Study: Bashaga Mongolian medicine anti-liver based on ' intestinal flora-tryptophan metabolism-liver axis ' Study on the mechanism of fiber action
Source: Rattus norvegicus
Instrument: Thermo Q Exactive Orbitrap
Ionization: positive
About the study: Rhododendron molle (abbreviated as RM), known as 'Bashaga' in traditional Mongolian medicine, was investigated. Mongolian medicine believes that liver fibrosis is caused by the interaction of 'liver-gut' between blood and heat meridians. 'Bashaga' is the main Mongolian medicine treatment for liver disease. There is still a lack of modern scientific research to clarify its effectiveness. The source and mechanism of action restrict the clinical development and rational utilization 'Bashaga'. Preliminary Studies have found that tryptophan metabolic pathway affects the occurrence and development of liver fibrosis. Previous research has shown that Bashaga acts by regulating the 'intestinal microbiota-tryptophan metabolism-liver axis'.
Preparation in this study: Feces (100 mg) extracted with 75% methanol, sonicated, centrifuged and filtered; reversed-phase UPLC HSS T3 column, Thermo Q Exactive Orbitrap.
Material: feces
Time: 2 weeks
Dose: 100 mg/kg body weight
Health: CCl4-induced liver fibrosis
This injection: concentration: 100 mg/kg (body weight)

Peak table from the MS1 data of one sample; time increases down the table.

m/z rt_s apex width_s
141.9587 4 9.8e7 69
139.9633 4 6.0e6 69
128.9509 15 4.8e6 17
113.9640 28 2.7e7 19
128.9509 30 4.2e6 30
113.9640 47 2.3e7 30
159.9692 56 2.5e7 50
146.1651 69 2.6e7 13
125.9864 69 1.2e7 6
129.1387 69 3.5e6 15
112.1124 69 2.5e6 13
128.0194 71 2.4e8 10
110.0090 71 1.5e8 10
218.9835 71 8.3e7 8
241.9994 71 3.6e7 8
151.0352 71 3.6e7 10
129.0202 71 3.1e7 10
200.9729 71 2.5e7 8
111.0098 71 1.9e7 10
146.0298 71 1.8e7 10
100.0248 71 1.7e7 10
105.0037 71 1.6e7 10
216.9506 71 1.5e7 8
232.9228 71 1.2e7 10
234.9610 71 8.6e6 8
255.9387 71 7.8e6 10
123.0405 71 6.8e6 13
223.9888 71 6.0e6 10
250.9333 71 5.0e6 10
286.9582 71 4.8e6 8
152.0360 71 4.6e6 10
273.9492 71 4.3e6 10
118.0352 71 3.6e6 10
198.9400 71 3.3e6 8
132.9982 71 3.0e6 10
101.0256 71 2.7e6 10
169.0458 71 2.6e6 10
147.0306 71 2.5e6 10
102.9707 71 2.4e6 10
147.1128 75 3.7e7 11
130.0863 75 2.5e7 8
122.9248 80 5.3e6 6
209.1285 82 9.9e6 9
188.1758 82 9.0e6 11
189.1598 82 4.7e6 9
171.1493 82 2.6e6 9
104.1074 86 5.7e6 11
134.1176 88 3.9e6 11
205.1547 88 3.3e6 11
164.1282 88 3.0e6 11
167.0737 88 2.6e6 11
120.0658 90 7.8e6 13
152.0706 90 6.1e6 8
169.0972 90 4.2e6 11
255.1450 90 3.8e6 15
131.9299 90 3.5e6 11
319.1610 90 3.2e6 15
134.0601 90 2.8e6 8
214.0588 90 2.5e6 8
148.0604 92 7.4e7 11
130.0500 92 2.7e7 11
280.9953 92 6.7e6 11
102.0554 92 4.0e6 13
270.9665 92 3.0e6 8
149.9404 92 2.7e6 11
159.0765 94 4.2e7 8
176.1030 94 3.8e7 8
118.0865 94 7.7e6 8
115.0869 94 2.6e6 8
113.0713 94 2.6e6 11
162.1125 97 2.6e7 9
250.9848 97 2.0e7 13
265.1117 97 1.9e7 6
122.0715 97 8.7e6 6
144.0478 97 6.3e6 11
148.0968 97 5.4e6 11
160.0968 97 5.2e6 9
265.0005 97 4.7e6 11
112.0509 97 3.3e6 6
240.9560 97 3.1e6 11
174.9689 97 2.9e6 17
355.0320 97 2.7e6 11
192.9795 99 8.4e6 9
202.1914 99 4.3e6 9
186.9689 99 3.1e6 13
164.9846 99 3.0e6 9
225.1234 101 2.5e6 11
132.1021 103 1.9e8 8
116.0709 103 5.1e7 8
146.1176 103 1.4e7 8
204.0867 103 7.6e6 8
175.0714 103 4.3e6 8
186.0762 103 3.4e6 8
244.0791 103 2.5e6 13
138.0551 105 5.4e6 13
148.1332 107 2.1e8 13
141.0659 107 2.9e7 11
149.1366 107 1.6e7 13
144.1020 107 1.6e7 11
212.1030 107 8.1e6 9
